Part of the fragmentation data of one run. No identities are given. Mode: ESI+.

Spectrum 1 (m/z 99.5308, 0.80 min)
strong (>30%): 80.9915 99.5299

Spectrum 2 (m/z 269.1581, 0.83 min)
strong (>30%): 234.9521 252.9619 269.1585
medium (5-30%): 89.0583 103.0775 135.1012 180.9194 181.1037 222.9238 222.9844 235.0372 247.1234 249.0905 250.9430 252.1194 253.1593

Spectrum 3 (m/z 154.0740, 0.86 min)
strong (>30%): 96.0326 105.0365 118.0959 125.0006 131.9771 132.0413 133.9798 135.9446 136.0676 136.1059 141.0462 151.0294
medium (5-30%): 113.9652 115.0064

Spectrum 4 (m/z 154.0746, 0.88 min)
strong (>30%): 132.0423 154.0746
medium (5-30%): 106.9930 107.9484 114.0490 118.9436 119.0356 134.9804 135.9432 136.0592 136.1019 141.0482

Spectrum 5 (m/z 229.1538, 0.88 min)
strong (>30%): 84.0445 86.0944 123.0736 126.0986 147.0599 183.1485
medium (5-30%): 158.1147

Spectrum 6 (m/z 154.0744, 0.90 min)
strong (>30%): 87.0275 95.0503 114.0430 115.0101 117.0872 118.0934 134.0610 136.1032
medium (5-30%): 125.0034

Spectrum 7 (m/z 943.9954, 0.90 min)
strong (>30%): 943.9888
medium (5-30%): 607.1069 627.7146 670.6400 732.9424 760.6602 823.9908
weak (<5%): 712.7032 716.4105 935.5881

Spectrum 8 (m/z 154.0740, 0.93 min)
strong (>30%): 125.0023 137.0145 154.0741
medium (5-30%): 133.0088

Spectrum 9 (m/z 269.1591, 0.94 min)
strong (>30%): 269.1581
medium (5-30%): 76.0378 115.0081 134.0453 135.1026 145.0968 151.0997 156.0719 157.0791 177.0536 207.0149 216.9370 229.0275 234.9506 250.9332 251.0884 252.9681 267.1766

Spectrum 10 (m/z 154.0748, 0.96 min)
strong (>30%): 125.0037 154.0751
medium (5-30%): 78.9972 87.0258 100.9906 106.9909 125.0534 125.9606 132.0451 134.0070 135.0790 141.0542 145.9795

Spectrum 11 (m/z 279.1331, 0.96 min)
strong (>30%): 116.0700 136.0725 189.0404 191.0576 199.0423 211.1115 211.9606 220.0554 237.0709 238.0676 239.9339 242.9277 251.0884 262.0700 262.1020 262.9938

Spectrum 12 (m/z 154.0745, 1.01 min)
strong (>30%): 154.0746
medium (5-30%): 97.0074 100.9895 105.0366 115.0079 123.0429 132.0400 133.0170 133.9765 134.0622 137.0370 137.1062 143.0640 144.0272
weak (<5%): 135.0175

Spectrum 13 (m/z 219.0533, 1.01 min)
strong (>30%): 177.0379 209.0713 219.0531
medium (5-30%): 133.0146 168.0902 171.0324 181.0369 189.0430 207.0582

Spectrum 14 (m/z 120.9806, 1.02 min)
strong (>30%): 84.9618 120.9827
medium (5-30%): 88.0202 102.0239 102.9719
weak (<5%): 100.8939

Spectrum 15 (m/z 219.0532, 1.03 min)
strong (>30%): 162.9647 185.0302 190.0669 203.0862 205.0399 209.0689 215.0164 219.0525
medium (5-30%): 133.0212 201.9909

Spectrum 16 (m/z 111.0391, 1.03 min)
strong (>30%): 79.0158 87.0040 88.0248 90.0041
medium (5-30%): 93.1243 93.8923

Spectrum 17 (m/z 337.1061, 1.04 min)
strong (>30%): 149.0236 188.0721 205.1015 207.0190 272.8840 277.9677 298.8711 319.3148
medium (5-30%): 320.0876

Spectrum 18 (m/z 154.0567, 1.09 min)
strong (>30%): 132.0407 154.0555
medium (5-30%): 134.9850 135.9650 141.0504 142.0477

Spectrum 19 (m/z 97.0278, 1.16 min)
strong (>30%): 86.6050

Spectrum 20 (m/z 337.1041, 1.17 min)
strong (>30%): 337.1026
medium (5-30%): 188.0769 205.0925 220.8778 230.1244 275.9478 292.1269 293.1826 303.0890 309.9432 329.2069 335.1681
weak (<5%): 253.0339

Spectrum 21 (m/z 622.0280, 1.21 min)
strong (>30%): 622.0262
medium (5-30%): 241.9398 242.9355 247.9298 331.9545 336.1576 402.1221 410.8410 430.8379 435.9825 456.0008 508.1606 510.5643 511.8702 540.0058 545.0150 573.0149 585.2822

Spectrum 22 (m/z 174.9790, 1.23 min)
strong (>30%): 138.9603 154.0546 156.9716 174.9785
medium (5-30%): 124.9984 133.9437 153.9423

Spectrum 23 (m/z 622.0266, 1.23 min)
strong (>30%): 622.0251
medium (5-30%): 245.9365 250.9197 269.9345 289.9439 290.9268 307.9663 311.9467 331.9717 351.9621 369.0617 437.1176 452.8267 482.8892 494.0145 512.2242 540.0107 595.0867

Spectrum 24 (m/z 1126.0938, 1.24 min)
strong (>30%): 188.0700 205.0976 922.0089
medium (5-30%): 159.0911 189.0952 206.0971 249.0637 451.9333 722.8827 893.8105 922.9973 936.7816
weak (<5%): 170.0592 189.0738 207.1031 789.9962 922.4683 936.5778

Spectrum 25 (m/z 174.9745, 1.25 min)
strong (>30%): 148.0200 148.0603 154.0585 156.9726
medium (5-30%): 157.0839 164.1078

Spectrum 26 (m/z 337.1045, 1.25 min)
strong (>30%): 337.1016
medium (5-30%): 188.0685 223.2310 230.1234 290.9090 306.3647 309.8767 309.9085 320.9131
weak (<5%): 205.0961

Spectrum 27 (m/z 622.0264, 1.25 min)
strong (>30%): 622.0297
medium (5-30%): 249.0715 291.9337 331.9506 352.0222 352.9695 358.9574 395.9510 415.9680 439.8661 444.8571 477.9852 478.9765 502.9298 556.8802 574.1343 602.0333 611.5797

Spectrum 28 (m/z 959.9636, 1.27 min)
strong (>30%): 959.9609
medium (5-30%): 441.0052 581.3473 638.8002 713.9559 716.0343 757.0359 818.7697 841.6069 894.7681 903.9206 947.1222 956.1821
weak (<5%): 740.5692

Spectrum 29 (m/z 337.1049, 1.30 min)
strong (>30%): 337.1084
medium (5-30%): 148.0952 160.0920 162.1410 188.0677 205.1014 211.9250 215.0453 224.9410 277.9775 308.9011 311.0109 326.9243 334.2701

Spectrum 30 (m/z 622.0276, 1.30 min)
strong (>30%): 622.0320
medium (5-30%): 157.1063 254.9187 270.9113 289.9424 327.9661 329.9563 343.8859 351.9628 398.8539 413.9820 415.9869 428.8381 445.8716 474.5090 482.0370 505.4530 558.0182

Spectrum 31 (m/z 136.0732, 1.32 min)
strong (>30%): 136.0718

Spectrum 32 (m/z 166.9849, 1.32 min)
strong (>30%): 102.9712 138.9932 166.9836
medium (5-30%): 84.9600 105.0309 120.9816 130.9743 148.9647 150.0092 151.0893

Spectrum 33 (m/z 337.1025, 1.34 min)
strong (>30%): 337.1060
medium (5-30%): 116.0710 171.0600 182.9157 188.0779 205.0684 249.0602 290.0666 307.9448 321.0200 335.0933

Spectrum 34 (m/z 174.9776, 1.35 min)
strong (>30%): 174.9802
medium (5-30%): 96.9957 115.0911 132.0408 154.0643
weak (<5%): 156.9659

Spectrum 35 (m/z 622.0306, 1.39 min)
strong (>30%): 622.0300
medium (5-30%): 228.9129 265.9485 274.8921 274.9339 288.9301 290.9328 392.9920 411.3227 414.2047 455.9799 465.2125 476.0002 513.2131 557.1379 559.0298 582.5245 584.8948

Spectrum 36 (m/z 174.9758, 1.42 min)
strong (>30%): 129.9751 132.0385 135.9768 140.9603 154.0562 156.9693
medium (5-30%): 97.0079 125.0024 129.1022 155.9477

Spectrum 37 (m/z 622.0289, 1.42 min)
strong (>30%): 622.0304
medium (5-30%): 210.9203 248.9146 267.9479 331.9566 333.9556 395.8743 406.0175 415.9967 428.8655 475.9962 477.9994 490.8786 495.8874 509.7634 539.9939 558.0180 574.5271

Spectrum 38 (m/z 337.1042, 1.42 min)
strong (>30%): 337.1033
medium (5-30%): 173.0681 209.0679 235.8933 301.0149 301.8640 317.0133
weak (<5%): 326.7473

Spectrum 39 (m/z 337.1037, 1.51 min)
strong (>30%): 337.1059
medium (5-30%): 146.1517 166.0802 220.1135 230.1349 235.0452 235.0892 251.0481 274.9078 311.0952 313.1426 319.2807

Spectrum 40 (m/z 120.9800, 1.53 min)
strong (>30%): 84.9602 102.9716
medium (5-30%): 104.0078 120.9826
weak (<5%): 101.0586

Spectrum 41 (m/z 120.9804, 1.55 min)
strong (>30%): 84.9600 102.9705
medium (5-30%): 103.9748 120.9838
weak (<5%): 98.8800

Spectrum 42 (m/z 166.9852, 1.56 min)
strong (>30%): 84.9592 130.9657 151.0970 162.0099 166.9864
medium (5-30%): 115.9653 120.9827 139.9821 143.1059 143.9949 148.9759
weak (<5%): 144.0724

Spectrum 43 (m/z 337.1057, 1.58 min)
strong (>30%): 166.0822 337.1068
medium (5-30%): 87.0413 205.0343 236.8626 302.9091 335.1932

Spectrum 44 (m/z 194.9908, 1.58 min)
strong (>30%): 140.9618 176.9785 188.9810

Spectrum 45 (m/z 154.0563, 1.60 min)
strong (>30%): 134.9853 154.0549
medium (5-30%): 97.0249 149.0409 152.0555

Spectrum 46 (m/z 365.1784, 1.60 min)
strong (>30%): 365.1806
medium (5-30%): 89.0559 173.1516 202.1227 227.9478 230.0804 241.9331 317.1638 329.1945 347.1886
weak (<5%): 342.2280 347.3218 348.0342 363.1943

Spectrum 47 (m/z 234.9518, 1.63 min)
strong (>30%): 216.9462 234.9529
medium (5-30%): 149.0655 198.9226 207.0529

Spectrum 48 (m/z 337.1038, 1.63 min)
strong (>30%): 337.1014
medium (5-30%): 169.1992 173.0969 174.0970 224.9749 229.0918 236.8673 267.9120 274.8829 298.8652 299.0005 306.9041 319.3147 329.2082 333.1251 334.7079 335.1796 335.2118

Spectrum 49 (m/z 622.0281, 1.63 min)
strong (>30%): 622.0319
medium (5-30%): 178.0943 213.1211 224.9820 247.9345 248.9127 274.9286 316.9629 333.9527 345.9850 351.9593 368.8900 371.9790 398.8620 415.9706 528.9332 539.9965 541.0018

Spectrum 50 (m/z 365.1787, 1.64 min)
strong (>30%): 365.1782
medium (5-30%): 166.0453 181.0674 223.1553 263.0009 319.0995 325.9363 344.1041
weak (<5%): 237.9597 302.8809 303.0850 305.1712 305.2722 335.0695 340.9543 343.1743 350.1348 363.2608

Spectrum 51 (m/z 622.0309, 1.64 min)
strong (>30%): 622.0275
medium (5-30%): 224.9115 265.9415 271.9354 286.8173 331.9481 339.2168 349.9645 411.9733 416.9523 456.0090 463.0465 464.8113 475.8334 478.0075 490.2274 527.3182 540.0066

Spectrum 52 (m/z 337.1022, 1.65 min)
strong (>30%): 337.1025
medium (5-30%): 101.0577 158.9231 181.0965 191.0650 208.0962 251.0232 256.8841 258.1257 302.8747 320.8950 331.2100 335.1882
weak (<5%): 335.1280

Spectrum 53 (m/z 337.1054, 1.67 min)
strong (>30%): 337.1059
medium (5-30%): 116.0695 215.1414 220.1502 249.1004 254.8891 300.8875 301.2084 307.1000 310.9114 311.1827 316.9427 318.9184 320.2787 335.1600 335.3274

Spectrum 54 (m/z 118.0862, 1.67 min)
strong (>30%): 118.0867
medium (5-30%): 99.0815

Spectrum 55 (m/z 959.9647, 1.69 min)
strong (>30%): 959.9642
medium (5-30%): 469.8134 532.2189 588.1251 783.6699 921.9775 958.0031
weak (<5%): 714.9308 784.6989 833.4583 842.8162 854.6758 949.9648

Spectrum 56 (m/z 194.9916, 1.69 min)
strong (>30%): 176.9822 194.9935
medium (5-30%): 93.0689 107.0495 131.0012 159.9836 177.9793 178.9808

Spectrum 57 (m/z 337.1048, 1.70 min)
strong (>30%): 337.1056
medium (5-30%): 155.0158 198.1113 224.1412 231.9349 242.9176 279.9582 310.9141 314.8396 335.1409

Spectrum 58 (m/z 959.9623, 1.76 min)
strong (>30%): 959.9738
medium (5-30%): 407.1052 442.9990 654.7125 805.2878 836.5620 845.6249 847.3408 861.6024 923.0224 950.0079

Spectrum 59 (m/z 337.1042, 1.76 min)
strong (>30%): 335.1683 337.1061
medium (5-30%): 133.1020 143.8775 189.0685 222.8884 249.1010 274.1142 308.8979 312.9230 335.1138
weak (<5%): 223.2266 236.9884 290.9156 290.9377 318.3127

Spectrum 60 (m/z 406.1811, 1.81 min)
strong (>30%): 110.0685 147.0728 183.1135 184.1205 211.1083 298.1516 301.1403 388.1707 396.1611 397.9315
medium (5-30%): 209.0322 241.9399 251.1965 264.1074 285.1130 358.9839 388.6758 399.1915

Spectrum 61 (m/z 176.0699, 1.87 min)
strong (>30%): 154.0556 176.0695
medium (5-30%): 110.0284 115.9986 119.0355 141.0579 145.0188 145.0355 149.0138 156.9696
weak (<5%): 106.9869 146.9603 158.0030 158.9733 160.0807

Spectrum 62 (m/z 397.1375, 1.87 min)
strong (>30%): 351.1315 352.1367
medium (5-30%): 175.0267 237.0637 263.0786 307.1077
weak (<5%): 201.0764 207.0501 219.0639 245.0691 252.8739 264.0723 291.0872 315.8415 317.8699 352.1831 353.1404 355.4198

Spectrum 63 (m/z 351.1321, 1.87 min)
strong (>30%): 351.1371
medium (5-30%): 175.1414 207.0581 216.0837 261.0621 290.0854 307.1104 308.1020 312.9797 314.8684 324.9090 327.1621 329.1506 331.2287 334.3986 343.0445 348.8685 349.1541

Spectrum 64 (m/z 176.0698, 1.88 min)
strong (>30%): 176.0695
medium (5-30%): 132.0434
weak (<5%): 97.0335 131.0036 138.9637 141.0446 141.9596 142.9821 145.0181 148.0384 154.0553 155.0599 157.1027 157.9872 158.0081 158.9698 158.9942 160.0777

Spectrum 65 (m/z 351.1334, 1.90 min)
strong (>30%): 351.1334
medium (5-30%): 102.0521 139.0396 187.0740 188.0260 222.0737 241.0941 264.0840 270.1181 290.8965 304.9698 307.1130 311.0385 313.9047 333.1791 336.0222 343.6875 349.2211

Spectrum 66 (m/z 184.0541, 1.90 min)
strong (>30%): 90.9498 159.9704
medium (5-30%): 97.9600 116.9799 131.9735 140.9910 141.9574 160.9671 162.0299 166.9609 166.9902 172.9680 174.9877 178.9798
weak (<5%): 160.0472

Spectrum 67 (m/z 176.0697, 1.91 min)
strong (>30%): 176.0701
medium (5-30%): 132.0457 154.0564 157.9979
weak (<5%): 101.0558 106.9936 112.9915 113.0340 133.9820 138.9900 146.9613 154.0863 155.0594 156.9713 158.9716 165.0597 167.0615

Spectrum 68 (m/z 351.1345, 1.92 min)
strong (>30%): 263.0817 351.1337
medium (5-30%): 90.0559 166.0802 177.0309 219.0528 225.0570 301.1401 304.1562 307.1122 308.1074 312.8419 314.8633 320.1009 332.2187 333.1535 334.0278 349.1646

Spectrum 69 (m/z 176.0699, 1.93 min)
strong (>30%): 176.0701
medium (5-30%): 154.0574
weak (<5%): 105.0280 107.0505 125.0024 129.0939 133.9823 141.0471 146.9671 148.0555 156.9748 157.0816 158.0068 158.9982 159.0784 171.0307

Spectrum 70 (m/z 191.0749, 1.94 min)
strong (>30%): 138.0444 160.0615 174.9724 191.0760
medium (5-30%): 136.9339 143.9949 147.0511 148.9767 157.0071 162.0000 163.0276 167.9665 168.0674 169.0623 175.1204 189.0400

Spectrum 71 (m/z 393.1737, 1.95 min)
strong (>30%): 393.1708
medium (5-30%): 121.0985 150.0233 199.1652 240.9976 258.9187 303.0971 305.0887 307.1329 320.9091 331.2095 349.9074 351.1361 355.1884 375.0613 382.8603 386.0693
weak (<5%): 315.2210

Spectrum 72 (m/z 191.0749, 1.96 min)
strong (>30%): 84.9587 138.0436 160.0556 174.9719 191.0769
medium (5-30%): 97.9905 123.0787 132.0458 138.9967 141.0070 145.0044 147.0558 162.0007 162.9451 163.0259 169.0618 172.0983 172.9825

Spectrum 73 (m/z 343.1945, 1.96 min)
strong (>30%): 101.0578 133.0123 163.0788 181.1043 189.1054 193.1378 213.0743 220.9739 232.9741 255.1725 295.1564 297.1583 300.9110 308.9449 327.1669 327.2556 334.2532 341.2589

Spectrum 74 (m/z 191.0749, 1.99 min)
strong (>30%): 144.1002 191.0731
medium (5-30%): 102.9693 116.0288 118.0890 145.1037 160.0592 162.0104 162.9527 172.0936 174.9824
weak (<5%): 174.1226

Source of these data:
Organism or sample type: Homo sapiens
Instrument: maXis
Preparation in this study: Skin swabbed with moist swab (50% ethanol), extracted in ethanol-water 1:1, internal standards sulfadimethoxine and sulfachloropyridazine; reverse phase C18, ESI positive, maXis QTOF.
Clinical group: healthy
Material: facial skin swab
Method: C18 reverse phase, ESI positive, maXis
Extract: ethanol-water 1:1
Project: Shiseido skin samples
